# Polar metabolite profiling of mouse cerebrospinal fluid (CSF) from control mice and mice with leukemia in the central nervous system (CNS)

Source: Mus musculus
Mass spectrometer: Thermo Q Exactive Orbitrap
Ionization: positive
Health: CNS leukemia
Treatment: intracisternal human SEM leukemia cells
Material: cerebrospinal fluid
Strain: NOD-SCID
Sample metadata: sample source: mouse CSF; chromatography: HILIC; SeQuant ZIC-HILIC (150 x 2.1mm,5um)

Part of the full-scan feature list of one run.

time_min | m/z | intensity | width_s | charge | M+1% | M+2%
8.52 | 155.045 | 1.3e7 | 17 | - | - | -
8.52 | 187.071 | 5.7e6 | 14 | 1 | 9 | -
8.55 | 178.071 | 6.0e6 | 19 | 1 | 9 | -
8.55 | 259.092 | 5.9e6 | 14 | 1 | 13 | -
8.57 | 217.081 | 7.2e7 | 10 | 1 | 9 | 1
8.57 | 236.076 | 8.0e6 | 13 | 1 | 9 | -
8.57 | 199.071 | 3.5e6 | 11 | - | - | -
8.60 | 120.065 | 6.3e7 | 8 | 1 | 5 | -
8.60 | 102.055 | 3.9e7 | 11 | 1 | 5 | -
8.60 | 104.070 | 2.6e7 | 27 | - | - | -
8.60 | 257.076 | 7.5e6 | 30 | 1 | 12 | -
8.60 | 232.081 | 5.7e6 | 44 | 1 | 14 | -
8.60 | 83.060 | 5.3e6 | 262 | - | - | -
8.60 | 190.071 | 4.3e6 | 25 | 1 | 12 | -
8.60 | 294.081 | 3.9e6 | 59 | - | - | -
8.60 | 298.093 | 3.0e6 | 13 | - | - | -
8.62 | 295.113 | 4.7e7 | 13 | 1 | 10 | 2
8.62 | 219.097 | 3.0e7 | 16 | 1 | 9 | -
8.62 | 250.092 | 1.6e7 | 25 | 1 | 11 | -
8.62 | 238.092 | 1.3e7 | 36 | 1 | 11 | -
8.62 | 204.086 | 9.2e6 | 17 | 1 | 9 | -
8.62 | 293.097 | 6.9e6 | 43 | 1 | 12 | -
8.62 | 164.055 | 6.5e6 | 21 | 1 | 8 | 12
8.62 | 234.097 | 5.9e6 | 33 | - | - | -
8.62 | 84.044 | 5.2e6 | 19 | - | - | -
8.62 | 186.076 | 4.6e6 | 16 | - | - | -
8.62 | 277.102 | 4.6e6 | 14 | - | - | -
8.62 | 262.128 | 4.5e6 | 13 | 1 | 11 | -
8.62 | 278.086 | 3.8e6 | 70 | - | - | -
8.62 | 252.107 | 3.2e6 | 62 | - | - | -
8.62 | 262.091 | 3.2e6 | 41 | - | - | -
8.65 | 185.092 | 2.9e7 | 95 | 1 | 9 | -
8.65 | 167.081 | 1.2e7 | 89 | - | - | -
8.65 | 188.091 | 8.6e6 | 32 | 1 | 8 | -
8.65 | 221.113 | 4.7e6 | 21 | - | - | -
8.65 | 248.076 | 3.1e6 | 30 | - | - | -
8.68 | 206.102 | 1.4e7 | 24 | 1 | 10 | -
8.68 | 212.055 | 8.0e6 | 11 | 1 | 11 | -
8.68 | 191.102 | 3.4e6 | 13 | - | - | -
8.70 | 212.095 | 3.2e7 | 186 | - | - | -
8.70 | 248.112 | 6.5e6 | 14 | 1 | 11 | -
8.73 | 192.050 | 9.5e7 | 17 | 1 | 7 | 1
8.73 | 90.055 | 2.5e7 | 6 | - | - | -
8.73 | 202.034 | 6.9e6 | 13 | 1 | 9 | -
8.73 | 220.081 | 5.3e6 | 38 | 1 | 10 | -
8.76 | 133.074 | 1.5e7 | 6 | - | - | -
8.76 | 265.102 | 3.8e6 | 17 | - | - | -
8.78 | 125.076 | 1.5e7 | 6 | - | - | -
8.78 | 189.123 | 6.0e6 | 11 | - | - | -
8.81 | 120.065 | 6.5e7 | 10 | - | - | -
8.81 | 132.071 | 1.1e7 | 14 | - | - | -
8.81 | 296.097 | 6.8e6 | 33 | 1 | 14 | -
8.84 | 132.082 | 2.0e7 | 14 | 1 | 16 | 62
8.84 | 132.036 | 7.8e6 | 8 | - | - | -
8.84 | 274.091 | 6.0e6 | 17 | 1 | 15 | -
8.84 | 132.068 | 5.8e6 | 10 | - | - | -
8.84 | 717.059 | 5.2e6 | 11 | - | - | -
8.84 | 74.060 | 4.9e6 | 13 | - | - | -
8.86 | 132.077 | 2.8e9 | 14 | 1 | 0 | -
8.86 | 133.080 | 1.2e8 | 13 | 1 | 2 | 1
8.86 | 90.055 | 7.8e7 | 8 | 1 | 3 | -
8.86 | 165.088 | 6.5e7 | 17 | - | - | -
8.86 | 156.077 | 5.3e7 | 16 | 1 | 6 | -
8.86 | 114.066 | 2.1e7 | 14 | 1 | 6 | -
8.86 | 713.065 | 1.1e7 | 11 | 1 | 8 | 79
8.86 | 310.112 | 1.1e7 | 14 | 1 | 12 | -
8.86 | 711.068 | 1.0e7 | 11 | - | - | -
8.86 | 110.071 | 6.7e6 | 14 | 1 | 13 | -
8.86 | 144.982 | 6.6e6 | 24 | - | - | -
8.86 | 292.102 | 5.9e6 | 22 | 1 | 13 | -
8.86 | 332.095 | 5.5e6 | 16 | - | - | -
8.86 | 709.071 | 5.2e6 | 11 | - | - | -
8.86 | 446.053 | 4.1e6 | 10 | - | - | -
8.86 | 338.049 | 3.8e6 | 11 | - | - | -
8.86 | 255.145 | 3.3e6 | 11 | - | - | -
8.86 | 444.056 | 3.3e6 | 13 | - | - | -
8.86 | 115.050 | 3.2e6 | 13 | - | - | -
8.86 | 340.046 | 3.2e6 | 11 | - | - | -
8.86 | 499.056 | 3.0e6 | 11 | - | - | -
8.89 | 258.109 | 5.2e7 | 17 | 1 | 10 | 2
8.89 | 133.074 | 2.7e7 | 11 | 1 | 5 | -
8.89 | 118.079 | 1.1e7 | 16 | - | - | -
8.92 | 90.055 | 7.9e7 | 10 | 1 | 3 | -
8.92 | 212.139 | 2.8e7 | 16 | 1 | 12 | -
8.92 | 132.071 | 2.2e7 | 14 | - | - | -
8.92 | 132.081 | 1.0e7 | 14 | - | - | -
8.92 | 132.118 | 7.0e6 | 14 | - | - | -
8.92 | 263.145 | 4.1e6 | 10 | - | - | -
8.94 | 111.055 | 6.6e6 | 44 | - | - | -
8.94 | 132.037 | 3.6e6 | 11 | - | - | -
8.97 | 233.076 | 5.2e7 | 14 | 1 | 8 | 2
8.97 | 441.162 | 3.7e7 | 17 | 1 | 23 | 3
8.97 | 132.066 | 1.5e7 | 17 | 1 | 10 | -
8.99 | 215.066 | 8.6e6 | 14 | - | - | -
9.02 | 129.066 | 6.6e6 | 16 | - | - | -
9.02 | 94.062 | 3.8e6 | 11 | - | - | -
9.05 | 336.089 | 1.7e7 | 14 | 1 | 11 | 5
9.05 | 194.066 | 1.1e7 | 17 | - | - | -
9.05 | 333.085 | 7.7e6 | 14 | 1 | 11 | -
9.05 | 222.097 | 7.2e6 | 14 | 1 | 10 | -
9.05 | 208.081 | 6.9e6 | 13 | - | - | -
9.05 | 217.129 | 5.1e6 | 16 | - | - | -
9.07 | 130.050 | 1.7e7 | 5 | - | - | -
9.07 | 268.102 | 1.1e7 | 22 | 1 | 11 | -
9.07 | 203.102 | 6.9e6 | 6 | - | - | -
9.07 | 192.086 | 4.4e6 | 43 | - | - | -
9.07 | 282.118 | 3.3e6 | 29 | - | - | -
9.10 | 247.092 | 1.5e7 | 11 | 1 | 10 | -
9.10 | 224.076 | 7.3e6 | 11 | 1 | 8 | 8
9.10 | 173.055 | 3.2e6 | 10 | - | - | -
9.13 | 120.065 | 1.6e7 | 13 | - | - | -
9.13 | 408.113 | 3.1e6 | 17 | 1 | 20 | -
9.15 | 126.055 | 7.6e6 | 27 | - | - | -
9.18 | 144.065 | 7.3e6 | 25 | - | - | -
9.21 | 147.070 | 3.4e6 | 11 | - | - | -
9.23 | 130.050 | 4.4e8 | 10 | 1 | 5 | 1
9.26 | 147.076 | 5.3e8 | 17 | 1 | 5 | 1
9.26 | 266.086 | 5.9e6 | 16 | 1 | 12 | -
9.26 | 148.073 | 4.1e6 | 17 | - | - | -
9.26 | 130.055 | 3.6e6 | 14 | - | - | -
9.29 | 147.071 | 3.7e6 | 10 | - | - | -
9.29 | 130.046 | 3.2e6 | 13 | - | - | -
9.31 | 130.050 | 4.1e8 | 8 | - | - | -
9.31 | 74.096 | 3.9e7 | 10 | - | - | -
9.31 | 171.076 | 2.1e7 | 17 | - | - | -
9.31 | 84.044 | 2.1e7 | 17 | 1 | 5 | -
9.31 | 101.071 | 8.8e6 | 19 | 1 | 5 | -
9.34 | 111.092 | 4.6e6 | 109 | - | - | -
9.34 | 149.080 | 3.5e6 | 17 | - | - | -
9.34 | 236.076 | 3.2e6 | 14 | 1 | 11 | -
9.36 | 126.022 | 2.8e7 | 13 | 1 | 2 | 5
9.36 | 249.107 | 1.5e7 | 32 | 1 | 10 | -
9.36 | 125.071 | 4.1e6 | 94 | - | - | -
9.50 | 180.086 | 2.6e7 | 14 | 1 | 6 | -
9.50 | 144.065 | 1.7e7 | 21 | 1 | 6 | -
9.50 | 106.050 | 9.4e6 | 22 | 1 | 3 | -
9.52 | 162.076 | 8.2e7 | 16 | 1 | 7 | 1
9.55 | 227.113 | 9.6e6 | 14 | 1 | 10 | -
9.55 | 191.066 | 5.0e6 | 18 | 1 | 7 | -
9.58 | 263.087 | 2.8e7 | 14 | 1 | 8 | -
9.60 | 347.071 | 7.3e6 | 30 | 1 | 13 | -
9.63 | 256.092 | 7.3e6 | 13 | 1 | 11 | -
9.63 | 257.076 | 6.7e6 | 40 | 1 | 10 | -
9.63 | 190.071 | 5.9e6 | 13 | 1 | 7 | -
9.71 | 294.081 | 5.8e6 | 18 | 1 | 12 | -
9.71 | 250.092 | 5.3e6 | 19 | 1 | 12 | -
9.71 | 118.061 | 4.0e6 | 14 | - | - | -
9.74 | 384.114 | 9.2e6 | 13 | 1 | 12 | 3
9.79 | 198.051 | 4.5e6 | 14 | 1 | 7 | -
9.84 | 176.103 | 3.0e7 | 13 | 1 | 7 | -
9.84 | 159.076 | 2.3e7 | 13 | 1 | 6 | -
9.84 | 148.060 | 2.2e7 | 19 | - | - | -
9.84 | 136.063 | 3.5e6 | 13 | - | - | -
9.87 | 154.074 | 1.3e7 | 14 | - | - | -
9.90 | 74.096 | 3.4e7 | 6 | - | - | -
9.95 | 241.129 | 2.0e7 | 14 | 1 | 11 | -
9.95 | 156.077 | 1.7e7 | 18 | 1 | 6 | -
9.95 | 136.060 | 1.6e7 | 18 | 1 | 5 | 16
9.95 | 355.011 | 4.1e6 | 13 | 1 | 11 | 58
9.95 | 296.097 | 3.6e6 | 16 | 1 | 11 | -
9.97 | 293.097 | 1.3e7 | 27 | 1 | 11 | 2
9.97 | 204.086 | 6.1e6 | 18 | 1 | 9 | -
9.97 | 315.079 | 4.9e6 | 13 | 1 | 11 | -
10.00 | 184.073 | 4.3e7 | 16 | 1 | 5 | -
10.00 | 328.123 | 6.1e6 | 24 | 1 | 13 | -
10.00 | 329.061 | 3.9e6 | 18 | 1 | 15 | -
10.03 | 74.096 | 3.3e7 | 8 | - | - | -
10.03 | 321.092 | 3.9e6 | 18 | 1 | 14 | 14
10.08 | 505.068 | 4.6e6 | 14 | 1 | 20 | 9
10.11 | 277.055 | 1.2e7 | 18 | 1 | 11 | 3
10.11 | 508.072 | 9.3e6 | 14 | - | - | -
10.13 | 200.055 | 6.9e6 | 21 | 1 | 8 | -
10.13 | 322.112 | 5.0e6 | 27 | 1 | 12 | -
10.19 | 205.082 | 1.1e7 | 19 | 1 | 7 | -
10.19 | 232.129 | 9.8e6 | 13 | 1 | 10 | -
10.21 | 120.065 | 1.2e7 | 18 | 1 | 4 | -
10.24 | 166.071 | 3.0e8 | 25 | 1 | 6 | 1
10.27 | 212.043 | 2.4e7 | 13 | 1 | 4 | -
10.32 | 276.118 | 1.4e7 | 14 | 1 | 10 | -
10.35 | 74.096 | 4.4e7 | 52 | - | - | -
10.35 | 113.107 | 9.8e6 | 134 | - | - | -
10.35 | 184.108 | 3.2e6 | 62 | - | - | -
10.35 | 220.081 | 3.0e6 | 43 | - | - | -
10.40 | 224.076 | 6.0e6 | 17 | 1 | 9 | -
10.43 | 148.060 | 3.4e7 | 35 | 1 | 6 | -
10.45 | 191.066 | 7.9e6 | 17 | - | - | -
10.45 | 254.086 | 4.9e6 | 14 | 1 | 8 | -
10.48 | 210.060 | 6.2e6 | 16 | 1 | 7 | -
10.48 | 192.050 | 4.4e6 | 16 | 1 | 7 | -
10.48 | 231.097 | 3.8e6 | 19 | - | - | -
10.51 | 131.034 | 4.1e6 | 17 | - | - | -
10.53 | 102.055 | 1.4e7 | 92 | - | - | -
10.53 | 318.081 | 1.3e7 | 14 | 1 | 14 | -
10.53 | 278.086 | 4.3e6 | 27 | 1 | 13 | -
10.53 | 337.087 | 3.7e6 | 14 | 1 | 11 | -
10.56 | 112.039 | 5.7e6 | 25 | 1 | 6 | -
10.56 | 266.086 | 5.2e6 | 56 | 1 | 11 | -
10.56 | 249.045 | 4.3e6 | 11 | - | - | -
10.56 | 284.097 | 3.2e6 | 13 | 1 | 10 | -
10.61 | 230.065 | 5.4e7 | 19 | - | - | -
